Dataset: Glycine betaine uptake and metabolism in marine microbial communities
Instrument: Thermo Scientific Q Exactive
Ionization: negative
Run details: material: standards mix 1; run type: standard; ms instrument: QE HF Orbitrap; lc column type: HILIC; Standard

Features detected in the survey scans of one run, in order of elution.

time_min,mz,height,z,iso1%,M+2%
0.23,99.925,3.6e5,-,-,-
0.23,61.004,2.1e5,-,-,-
0.23,102.055,1.3e5,-,-,-
0.25,105.045,9.0e5,-,-,-
0.25,107.024,5.5e5,-,-,-
0.25,93.008,2.7e5,-,-,-
0.25,227.967,2.1e5,-,-,-
0.25,89.013,2.1e5,-,-,-
0.25,146.035,1.7e5,-,-,-
0.27,150.066,9.1e5,-,-,-
0.27,147.067,8.8e5,-,-,-
0.27,111.055,8.8e5,-,-,-
0.27,186.078,8.7e5,-,-,-
0.27,134.035,8.2e5,-,-,-
0.27,159.067,8.0e5,-,-,-
0.27,110.035,7.0e5,-,-,-
0.27,118.040,6.6e5,-,-,-
0.27,124.051,6.5e5,-,-,-
0.27,138.066,6.2e5,-,-,-
0.27,134.071,5.5e5,-,-,-
0.27,95.024,5.5e5,-,-,-
0.27,173.082,5.4e5,-,-,-
0.27,135.067,4.9e5,-,-,-
0.27,149.046,4.6e5,-,-,-
0.27,123.067,4.5e5,-,-,-
0.27,96.056,4.0e5,-,-,-
0.27,161.083,3.9e5,-,-,-
0.27,183.067,3.1e5,-,-,-
0.27,104.024,2.6e5,-,-,-
0.27,156.056,2.2e5,-,-,-
0.27,188.093,2.0e5,-,-,-
0.27,165.077,2.0e5,-,-,-
0.27,158.072,1.9e5,-,-,-
0.27,98.035,1.7e5,-,-,-
0.27,80.010,9.6e4,-,-,-
0.28,239.113,9.4e4,-,-,-
0.32,256.846,1.3e5,-,-,-
0.33,68.013,8.9e5,-,-,-
0.33,82.029,7.6e5,-,-,-
0.33,99.019,3.5e5,-,-,-
0.35,215.074,2.8e5,-,-,-
0.35,100.003,1.1e5,-,-,-
0.38,227.959,2.3e5,-,-,-
0.38,94.029,1.4e5,-,-,-
0.38,96.969,1.2e5,-,-,-
0.40,100.039,4.2e5,-,-,-
0.40,98.024,3.7e5,-,-,-
0.40,128.034,1.5e5,-,-,-
0.40,117.091,9.6e4,-,-,-
0.41,214.080,2.0e5,-,-,-
0.47,186.078,9.2e5,-,-,-
0.47,150.066,8.2e5,-,-,-
0.47,147.067,8.0e5,-,-,-
0.47,134.035,7.8e5,-,-,-
0.47,172.062,7.6e5,-,-,-
0.47,144.056,7.1e5,-,-,-
0.47,123.055,6.5e5,-,-,-
0.47,146.071,6.3e5,-,-,-
0.47,90.009,6.1e5,-,-,-
0.47,173.083,4.8e5,-,-,-
0.47,160.051,4.4e5,-,-,-
0.47,116.024,4.4e5,-,-,-
0.47,225.089,4.3e5,-,-,-
0.47,110.035,4.2e5,-,-,-
0.47,202.073,4.0e5,-,-,-
0.47,161.082,3.9e5,-,-,-
0.47,65.997,3.3e5,-,-,-
0.47,190.073,3.1e5,-,-,-
0.47,204.089,2.5e5,-,-,-
0.47,164.082,2.1e5,-,-,-
0.47,60.979,2.1e5,-,-,-
0.47,239.106,1.8e5,-,-,-
0.47,152.046,1.8e5,-,-,-
0.48,336.327,1.4e5,-,-,-
0.50,86.024,6.0e5,-,-,-
0.50,227.953,2.1e5,-,-,-
0.53,178.902,1.5e5,-,-,-
0.53,244.874,1.2e5,-,-,-
0.55,92.049,1.8e5,-,-,-
0.55,227.201,1.6e5,-,-,-
0.58,61.005,2.1e5,-,-,-
0.58,195.905,1.9e5,-,-,-
0.60,131.035,9.1e5,-,-,-
0.60,157.051,8.9e5,-,-,-
0.60,136.051,8.0e5,-,-,-
0.60,186.078,7.9e5,-,-,-
0.60,90.009,6.1e5,-,-,-
0.60,150.066,5.9e5,-,-,-
0.60,134.035,5.9e5,-,-,-
0.60,147.067,5.5e5,-,-,-
0.60,175.062,4.3e5,-,-,-
0.60,138.066,3.3e5,-,-,-
0.60,213.089,3.2e5,-,-,-
0.60,189.078,3.1e5,-,-,-
0.60,149.046,2.8e5,-,-,-
0.60,173.046,2.5e5,-,-,-
0.60,225.089,2.3e5,-,-,-
0.60,174.078,2.2e5,-,-,-
0.60,146.035,2.0e5,-,-,-
0.60,200.094,2.0e5,-,-,-
0.60,89.013,2.0e5,-,-,-
0.62,108.019,2.2e5,-,-,-
0.62,115.003,1.4e5,-,-,-
0.62,125.035,1.3e5,-,-,-
0.65,115.039,1.5e5,-,-,-
0.65,122.966,1.4e5,-,-,-
0.67,227.948,1.7e5,-,-,-
0.67,111.019,1.5e5,-,-,-
0.67,222.970,1.2e5,-,-,-
0.68,194.905,8.4e5,-,-,-
0.68,60.870,6.1e5,-,-,-
0.68,560.876,1.6e5,-,-,-
0.68,239.113,1.1e5,-,-,-
0.68,141.000,1.1e5,-,-,-
0.70,115.075,4.7e5,-,-,-
0.70,227.945,1.8e5,-,-,-
0.70,281.249,1.4e5,-,-,-
0.70,239.140,1.3e5,-,-,-
0.70,100.003,1.2e5,-,-,-
0.72,148.051,5.1e5,-,-,-
0.72,137.035,1.4e5,-,-,-
0.72,104.024,8.4e4,-,-,-
0.73,110.035,3.6e5,-,-,-
0.73,121.040,2.0e5,-,-,-
0.73,102.055,1.4e5,-,-,-
0.78,177.078,4.1e5,-,-,-
0.78,256.236,3.3e5,-,-,-
0.78,60.957,3.2e5,-,-,-
0.78,134.071,2.5e5,-,-,-
0.78,123.067,2.3e5,-,-,-
0.78,187.062,2.2e5,-,-,-
0.78,135.067,2.0e5,-,-,-
0.78,216.089,1.9e5,-,-,-
0.78,202.073,1.7e5,-,-,-
0.78,183.067,1.1e5,-,-,-
0.78,113.035,1.0e5,-,-,-
0.82,92.024,8.9e5,-,-,-
0.82,163.062,6.2e5,-,-,-
0.82,136.051,5.4e5,-,-,-
0.82,118.040,4.9e5,-,-,-
0.82,157.051,4.6e5,-,-,-
0.82,107.024,2.5e5,-,-,-
0.82,108.056,2.5e5,-,-,-
0.82,189.078,2.5e5,-,-,-
0.82,160.051,2.0e5,-,-,-
0.82,74.023,1.9e5,-,-,-
0.82,87.008,1.7e5,-,-,-
0.82,185.083,1.6e5,-,-,-
0.82,160.062,1.4e5,-,-,-
0.82,109.051,1.4e5,-,-,-
0.82,165.077,1.3e5,-,-,-
0.82,111.019,1.1e5,-,-,-
0.82,94.029,1.0e5,-,-,-
0.83,130.040,5.4e5,-,-,-
0.85,227.939,1.9e5,-,-,-
0.85,136.891,1.5e5,-,-,-
0.87,60.984,8.3e5,-,-,-
0.87,137.035,9.9e4,-,-,-
0.90,154.087,1.7e5,-,-,-
0.90,141.000,1.4e5,-,-,-
0.90,281.249,8.3e4,-,-,-
0.91,61.027,2.8e5,-,-,-
0.93,60.957,1.8e5,-,-,-
0.93,146.965,1.1e5,-,-,-
0.93,239.113,8.6e4,-,-,-
0.96,162.959,1.4e5,-,-,-
0.96,188.939,1.0e5,-,-,-
0.98,60.869,4.7e5,-,-,-
0.98,213.073,1.5e5,-,-,-
1.00,227.934,2.0e5,-,-,-
1.00,80.916,9.8e4,-,-,-
1.01,82.040,7.3e5,-,-,-
1.01,92.024,5.4e5,-,-,-
1.01,82.029,3.6e5,-,-,-
1.01,65.997,2.2e5,-,-,-
1.01,107.024,1.7e5,-,-,-
1.03,61.004,2.9e5,-,-,-
1.03,74.024,1.4e5,-,-,-
1.03,108.019,1.1e5,-,-,-
1.13,560.876,1.1e5,-,-,-
1.14,120.056,5.7e5,-,-,-
1.14,157.051,3.9e5,-,-,-
1.14,162.078,2.3e5,-,-,-
1.14,198.078,2.3e5,-,-,-
1.14,107.024,1.9e5,-,-,-
1.14,146.071,1.8e5,-,-,-
1.14,173.046,1.1e5,-,-,-
1.16,82.040,7.9e5,-,-,-
1.16,92.024,6.8e5,-,-,-
1.16,136.051,4.3e5,-,-,-
1.16,163.062,4.2e5,-,-,-
1.16,81.045,4.1e5,-,-,-
1.16,147.067,3.1e5,-,-,-
1.16,150.066,3.0e5,-,-,-
1.16,122.035,2.7e5,-,-,-
1.16,177.077,2.5e5,-,-,-
1.16,227.928,2.2e5,-,-,-
1.16,172.062,2.2e5,-,-,-
1.18,60.870,6.3e5,-,-,-
1.18,145.051,6.2e5,-,-,-
